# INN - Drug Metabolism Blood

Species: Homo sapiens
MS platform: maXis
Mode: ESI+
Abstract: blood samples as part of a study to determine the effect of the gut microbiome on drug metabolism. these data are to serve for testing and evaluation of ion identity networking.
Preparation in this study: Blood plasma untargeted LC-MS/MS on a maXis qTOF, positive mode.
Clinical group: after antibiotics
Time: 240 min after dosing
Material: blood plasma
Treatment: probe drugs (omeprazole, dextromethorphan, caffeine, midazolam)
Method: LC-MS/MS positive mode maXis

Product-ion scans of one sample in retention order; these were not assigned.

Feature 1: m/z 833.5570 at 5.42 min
strong (>30%): 184.073 833.565
medium (5-30%): 175.071 185.074 354.314 363.174 367.277 368.993 500.261 503.273 555.273 562.303 577.452 583.223 594.295 601.402 617.213 623.490 646.486 647.507 694.932 706.040 707.997 779.350 800.526 830.953 831.564
weak (<5%): 465.356

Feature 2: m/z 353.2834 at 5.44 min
strong (>30%): 313.295 331.305
medium (5-30%): 85.104 99.061 117.072 131.088 137.061 141.022 163.110 189.016 223.088 227.063 235.241 239.213 251.271 253.238 257.224 265.229 265.267 295.271 309.134 310.354 313.163 331.179 332.309 333.302 351.222 351.253

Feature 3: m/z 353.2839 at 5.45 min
strong (>30%): 313.289 331.304
medium (5-30%): 75.025 77.001 85.047 95.088 113.075 125.129 135.083 140.093 147.083 165.163 184.063 201.018 211.083 226.956 249.972 252.124 272.889 284.954 295.282 302.180 319.301 331.175 332.892 349.188 349.317 351.232

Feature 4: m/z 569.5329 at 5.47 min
strong (>30%): 569.533
medium (5-30%): 185.012 186.999 283.265 284.290 299.302 310.307 456.484 513.424 549.426 551.514 552.525 553.511 566.433 566.574
weak (<5%): 83.086 127.093 207.108 209.126 300.314 319.062 364.364 405.336 421.364 422.193 482.867 534.473 567.269

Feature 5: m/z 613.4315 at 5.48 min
strong (>30%): 613.438
medium (5-30%): 611.411
weak (<5%): 133.098 150.009 155.108 177.124 193.086 221.108 233.119 245.227 246.122 280.116 299.264 310.304 327.231 335.220 385.988 393.073 397.275 412.293 415.350 427.160 474.377 493.328 514.463 569.456 575.132 604.429

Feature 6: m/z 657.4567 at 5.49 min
strong (>30%): 657.455
medium (5-30%): 117.037 130.996 136.043 211.131 235.204 247.248 292.121 304.259 340.183 340.784 341.207 402.961 439.323 482.126 514.350 531.291 536.333 565.210 571.773 597.567 601.247 637.209 650.263 654.432 655.372 655.439 655.516

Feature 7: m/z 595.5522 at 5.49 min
strong (>30%): 595.545
medium (5-30%): 109.104 121.099 123.053 157.070 193.089 239.092 280.201 293.123 339.262 391.200 392.199 393.203 440.208 535.342 577.490 577.540 578.547 582.414
weak (<5%): 140.073 179.092 264.160 309.236 325.256 373.212 412.034 459.197 575.471

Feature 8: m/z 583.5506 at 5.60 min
strong (>30%): 177.087 334.249 358.170 361.237 381.300 399.722 583.552
medium (5-30%): 162.909 187.990 287.177 297.119 304.999 314.766 326.977 348.255 397.214 445.191 478.332 506.684 517.325 519.262 525.300 535.286 547.021 547.417 556.239 565.057 565.536

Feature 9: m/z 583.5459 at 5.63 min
strong (>30%): 82.944 136.049 157.122 195.094 279.236 295.279 299.125 311.300 358.177 361.235 363.151 381.299 389.231 403.310 418.756 429.114 447.018 475.184 478.281 478.334 496.050 524.282 529.455 545.358 563.557 565.536 581.349 583.547

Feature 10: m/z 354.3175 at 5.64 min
strong (>30%): 331.304 354.318
medium (5-30%): 75.026 85.103 95.014 99.060 101.041 112.118 113.077 114.082 129.079 135.083 147.087 179.045 209.157 279.250 294.137 313.293 314.263 332.275 332.308 349.306 350.312
weak (<5%): 137.058 152.165 200.864 284.803 314.318

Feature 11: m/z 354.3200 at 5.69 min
strong (>30%): 313.290 331.301
medium (5-30%): 77.005 85.099 95.018 99.062 100.064 107.052 129.077 147.083 149.100 177.088 226.937 247.209 285.254 295.277 332.309 349.324 350.316 352.255 354.323
weak (<5%): 117.072 236.063 294.865 313.949 329.288 333.265 333.301

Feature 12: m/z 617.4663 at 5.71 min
strong (>30%): 540.005 615.456 617.473
medium (5-30%): 140.879 187.948 210.969 226.119 229.905 237.052 283.124 289.943 291.235 291.938 294.939 331.953 335.246 339.251 366.112 391.974 393.961 415.985 435.986 475.989 477.988 558.007 579.243 582.863 585.434

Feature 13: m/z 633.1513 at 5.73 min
strong (>30%): 633.152
medium (5-30%): 223.062 355.072 357.070 359.020 373.097 445.139
weak (<5%): 159.981 163.909 207.034 221.150 238.106 246.111 262.104 300.056 344.115 356.059 360.972 367.260 374.107 485.184 487.125 519.256 550.227 566.620 595.423 611.373 629.560

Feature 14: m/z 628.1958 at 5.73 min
strong (>30%): 223.062 331.105 355.067 356.072 371.104 373.094
medium (5-30%): 166.119 184.895 225.040 225.070 250.962 266.993 267.998 281.048 297.082 343.101 357.060 359.029 360.039 372.114 374.106 427.192 429.094 445.110 446.114 456.413 467.244 563.377

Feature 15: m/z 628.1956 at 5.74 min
strong (>30%): 223.063 355.069 356.067 371.100
medium (5-30%): 121.013 123.042 145.092 169.045 224.061 225.043 266.998 281.051 297.080 297.252 299.064 301.067 331.102 343.104 354.357 355.031 357.073 359.068 373.099 445.117 447.112 459.189 600.091 625.355

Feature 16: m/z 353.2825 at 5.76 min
strong (>30%): 263.094 313.292 331.302 336.328 351.198
medium (5-30%): 95.016 109.023 111.049 111.114 113.080 131.087 147.085 167.122 221.117 268.984 272.823 296.280 309.173 331.187 331.360 332.292 349.310 351.164

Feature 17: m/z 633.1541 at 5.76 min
strong (>30%): 630.232 633.149
medium (5-30%): 224.074 225.063 268.990 299.103 329.239 330.252 331.097 331.128 332.107 337.111 343.108 344.094 353.286 355.068 356.069 357.071 359.032 359.069 372.103 373.094 375.093 384.280 397.225 431.095 481.233 631.450

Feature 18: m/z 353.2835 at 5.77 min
strong (>30%): 353.282
medium (5-30%): 331.265 331.304
weak (<5%): 89.040 95.017 113.042 115.058 121.065 129.074 131.090 181.084 193.124 200.043 235.134 237.224 249.114 265.139 280.034 282.120 304.279 305.087 305.173 307.201 311.351 317.314 325.117 337.256 351.218

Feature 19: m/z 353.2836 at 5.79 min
strong (>30%): 331.301
medium (5-30%): 75.025 97.104 124.119 125.136 147.081 169.137 195.210 252.283 262.220 281.184 293.102 295.227 295.280 313.287 313.327 331.913 335.309 351.147

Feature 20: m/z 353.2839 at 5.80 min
strong (>30%): 79.018 89.042 113.078 125.135 131.088 139.072 147.079 171.119 237.106 313.300 314.302 329.281 331.300 351.161 351.194
medium (5-30%): 197.078 293.914

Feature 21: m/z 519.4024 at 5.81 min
strong (>30%): 239.161 519.401
medium (5-30%): 90.978 100.110 136.049 184.888 193.186 197.111 206.959 239.103 239.753 240.165 266.092 284.114 291.991 293.162 303.226 322.233 342.927 343.177 390.186 415.353 459.115 471.815 517.312 517.404
weak (<5%): 267.180 433.360

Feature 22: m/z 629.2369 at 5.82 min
strong (>30%): 331.106 343.098 629.232
medium (5-30%): 83.087 121.014 212.094 288.091 299.112 299.257 321.121 332.104 355.069 384.204 402.090 568.271 597.397 598.394 626.392
weak (<5%): 132.100 209.082 222.850 231.135 281.049 285.014 345.110 373.106 441.176 625.332

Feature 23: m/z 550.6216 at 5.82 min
strong (>30%): 550.630
medium (5-30%): 143.071 222.120 253.101 278.829 318.786 371.969 382.304 410.758 417.238 465.331 515.256 526.398 547.251 548.659
weak (<5%): 275.039 314.187 327.276 336.150 337.173 344.795 379.162 392.755 481.270 530.437 533.265 535.471 548.448

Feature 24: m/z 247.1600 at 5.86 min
strong (>30%): 124.087
medium (5-30%): 125.090 221.147
weak (<5%): 116.052 127.003 148.085 206.138 242.017

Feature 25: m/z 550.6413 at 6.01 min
strong (>30%): 550.634
medium (5-30%): 80.949 82.922 96.917 107.967 190.026 220.973 227.014 242.855 261.835 262.858 273.220 299.116 302.811 314.757 332.979 341.177 374.827 381.049 493.171 511.298 534.448 548.062
weak (<5%): 216.149 269.186 409.175 520.917 548.482

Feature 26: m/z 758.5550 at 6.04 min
strong (>30%): 184.073
medium (5-30%): 125.002 185.072 756.587
weak (<5%): 86.097 200.974 274.089 282.061 284.812 286.838 324.891 360.754 362.291 369.180 393.283 400.750 434.920 489.078 506.668 547.654 560.516 621.427 622.517 630.349 716.903 735.436 756.506 756.973

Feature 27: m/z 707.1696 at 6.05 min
strong (>30%): 707.169
medium (5-30%): 184.072 356.068 371.103
weak (<5%): 149.042 184.046 211.148 240.095 244.869 261.141 284.810 297.083 300.062 357.069 381.286 404.750 406.752 415.030 422.076 447.124 496.271 514.374 521.128 644.128 658.021 693.413 704.556 705.596

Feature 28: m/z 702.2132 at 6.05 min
strong (>30%): 184.071 185.072 223.066 266.995 281.049 285.007 287.007 297.076 299.063 341.012 355.070 356.068 371.103 372.104 373.094 429.088 445.123 446.115
medium (5-30%): 209.081 225.051 249.990 286.007 343.019 357.072 430.094 431.095 529.732 700.487

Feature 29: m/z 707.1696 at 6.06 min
strong (>30%): 707.170
medium (5-30%): 184.072
weak (<5%): 179.114 197.203 218.073 224.063 225.060 226.945 242.850 299.061 300.070 356.015 356.070 357.063 367.155 371.101 373.096 374.096 384.921 430.088 446.116 447.121 539.075 591.482 661.040 704.589 705.522 705.583

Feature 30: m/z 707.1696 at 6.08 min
strong (>30%): 707.173
medium (5-30%): 184.074 223.056 447.114
weak (<5%): 104.105 156.988 233.156 264.985 281.061 326.804 341.785 359.076 369.050 371.096 373.096 376.828 431.187 444.222 445.120 446.120 501.879 560.346 643.370 644.004 683.696 703.575 704.582 704.755

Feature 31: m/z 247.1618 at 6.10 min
strong (>30%): 124.087
medium (5-30%): 80.949 125.090 189.993 247.161
weak (<5%): 107.967 149.078 165.116 177.075 194.871 204.986 209.859 222.869 235.903

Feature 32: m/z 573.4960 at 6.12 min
strong (>30%): 573.498
medium (5-30%): 140.909 178.062 178.882 239.000 253.104 264.855 270.007 279.226 349.257 374.707 387.784 395.218 406.304 409.891 422.740 441.149 443.813 490.395 559.462 571.241 571.316
weak (<5%): 165.058 556.335

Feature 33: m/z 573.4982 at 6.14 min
strong (>30%): 573.498
medium (5-30%): 143.942 173.050 190.885 248.245 249.827 266.258 287.219 292.079 321.176 344.780 347.016 350.809 358.755 375.006 395.970 404.734 474.304 491.978 494.966 515.332 570.310 571.215
weak (<5%): 311.194 351.202 423.331 494.032

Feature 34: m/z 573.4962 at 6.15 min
strong (>30%): 573.497
medium (5-30%): 80.948 162.997 190.901 212.974 229.156 231.042 252.940 257.159 264.275 266.257 282.900 284.813 287.205 353.118 363.184 380.949 389.342 467.233 475.030 476.658 490.229 493.199 493.357 560.384 570.415 571.321 571.393

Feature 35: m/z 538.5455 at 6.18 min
strong (>30%): 281.294 282.279 283.281 299.306 538.539
medium (5-30%): 300.312
weak (<5%): 107.967 156.965 196.866 203.105 257.025 274.880 281.253 284.284 299.249 311.328 313.889 341.418 372.825 372.932 405.177 453.793 489.824 499.362 503.881 519.521 520.537 536.605

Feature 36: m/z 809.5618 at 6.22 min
strong (>30%): 184.073
medium (5-30%): 185.073 806.562
weak (<5%): 90.979 146.981 186.080 274.830 331.990 387.282 414.228 426.802 451.005 504.353 554.264 559.529 622.496 638.817 638.963 647.488 690.969 697.312 750.558 762.008 764.511 805.554 805.600 806.055 807.561

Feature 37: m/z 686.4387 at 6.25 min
strong (>30%): 125.097 167.927 483.230 684.328 686.447
medium (5-30%): 149.018 181.086 204.957 206.890 218.843 295.079 309.111 315.777 354.757 354.817 354.973 381.179 407.160 418.714 449.072 546.388 557.672 559.503 566.829 591.166 597.486 619.514 620.541

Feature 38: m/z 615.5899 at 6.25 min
strong (>30%): 187.997 227.930 234.118 235.049 262.971 269.934 284.816 306.922 309.941 328.893 359.155 370.919 381.319 416.865 439.048 486.750 500.765 522.205 528.404 561.307 569.985 573.767 574.428 598.309 612.439 612.929 613.349 613.550

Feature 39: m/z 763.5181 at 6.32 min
strong (>30%): 184.074
medium (5-30%): 101.070 185.077 466.979 759.565 760.587 761.601
weak (<5%): 102.074 125.000 233.892 258.817 258.894 260.977 266.787 312.794 329.115 374.814 379.106 413.119 430.012 493.122 538.798 591.881 598.325 642.875 663.338 716.625 717.987

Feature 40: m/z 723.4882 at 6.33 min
strong (>30%): 685.437 686.434
medium (5-30%): 551.323 607.389 663.460 664.457
weak (<5%): 291.919 300.812 342.769 361.248 383.140 437.410 439.196 495.266 496.253 504.877 511.236 534.212 546.638 552.333 608.413 609.418 685.512 687.092 687.441 705.029 719.482 721.102

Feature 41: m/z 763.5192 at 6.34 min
strong (>30%): 101.071 184.073
medium (5-30%): 185.076 759.577 760.478 760.579 761.597
weak (<5%): 99.093 158.974 166.060 266.863 273.100 278.907 331.101 370.798 388.916 390.765 411.304 435.290 539.401 542.693 546.909 548.614 557.536 599.254 664.500 668.165 694.009

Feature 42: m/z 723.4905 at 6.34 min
strong (>30%): 685.435 686.439
medium (5-30%): 495.267 551.327 607.392 663.456 664.456
weak (<5%): 285.815 322.127 399.767 408.936 435.715 439.201 496.267 552.327 608.401 666.834 687.457 703.444 703.617

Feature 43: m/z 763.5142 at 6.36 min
strong (>30%): 101.070 184.073
medium (5-30%): 82.946 185.074 607.402 759.590 760.588 761.590
weak (<5%): 100.108 216.918 249.049 284.821 300.057 342.157 344.776 351.895 434.276 473.009 477.317 488.650 503.313 584.446 632.611 700.965 711.174 739.998 760.650 763.524

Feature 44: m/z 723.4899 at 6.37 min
strong (>30%): 685.435
medium (5-30%): 551.332 607.387 663.457 664.460 686.441
weak (<5%): 133.982 190.965 196.994 251.142 254.826 264.969 273.255 302.258 358.743 439.203 495.266 572.643 608.399 609.406 610.413 657.661 663.378 665.459 687.396 687.439 703.435 721.591

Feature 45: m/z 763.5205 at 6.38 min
strong (>30%): 101.071 184.073 760.575
medium (5-30%): 98.073 185.076 213.978 325.160 342.771 362.992 431.178 645.444 646.099 740.128 759.572 761.516 761.568
weak (<5%): 186.077 208.879 255.056 267.151 278.248 371.155 373.229 410.185 563.416 568.908 592.021 682.247

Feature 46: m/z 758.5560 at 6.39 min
strong (>30%): 184.072
medium (5-30%): 185.075
weak (<5%): 80.949 101.072 104.109 125.005 164.922 168.097 184.886 196.855 222.974 263.031 317.816 358.912 425.280 427.712 442.314 448.825 478.262 496.347 530.367 549.492 586.987 598.945 714.964 755.544 756.083 756.244

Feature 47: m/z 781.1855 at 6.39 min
strong (>30%): 184.072 781.187
medium (5-30%): 146.978 185.076 355.068 576.513 597.480 598.485 721.472 722.486
weak (<5%): 124.090 124.996 184.026 217.043 286.007 299.055 356.076 359.215 371.100 372.106 437.179 445.123 495.260 561.956 575.499 604.332 609.352 779.567

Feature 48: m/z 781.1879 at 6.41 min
strong (>30%): 184.072 781.188
medium (5-30%): 146.980 355.068 357.066 358.078 359.027 371.100 372.102 373.104 430.090 431.084 445.127 447.121 597.499 599.492 721.482 722.480
weak (<5%): 185.076 222.077 223.061 297.088 360.030 429.086 446.115 663.461 723.501 778.572

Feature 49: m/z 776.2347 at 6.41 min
strong (>30%): 223.062 281.054 299.061 300.066 341.021 355.068 356.069 371.101 372.102 373.101 429.086 430.088 445.121 503.104 598.495
medium (5-30%): 146.983 184.075 286.010 297.078 357.064 359.023 361.030 445.173 446.133 505.118 597.476 637.561 774.552

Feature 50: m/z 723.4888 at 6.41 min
strong (>30%): 685.437
medium (5-30%): 551.329 607.392 663.455 686.440
weak (<5%): 279.271 327.075 383.134 402.762 437.183 439.188 467.978 478.324 495.267 496.276 552.338 607.283 608.402 664.469 665.464 667.578 685.308 685.530 686.378 686.533 687.439 693.967 703.462

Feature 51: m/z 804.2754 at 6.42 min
strong (>30%): 184.073
medium (5-30%): 99.079 146.982 184.112 237.089 359.054 360.064 516.713 544.149 605.231 621.480 622.474 685.439 686.453 747.393 747.487 748.494 766.958 801.722
weak (<5%): 277.077 411.832 427.796 565.979 628.363 718.685 745.483 778.936 800.616
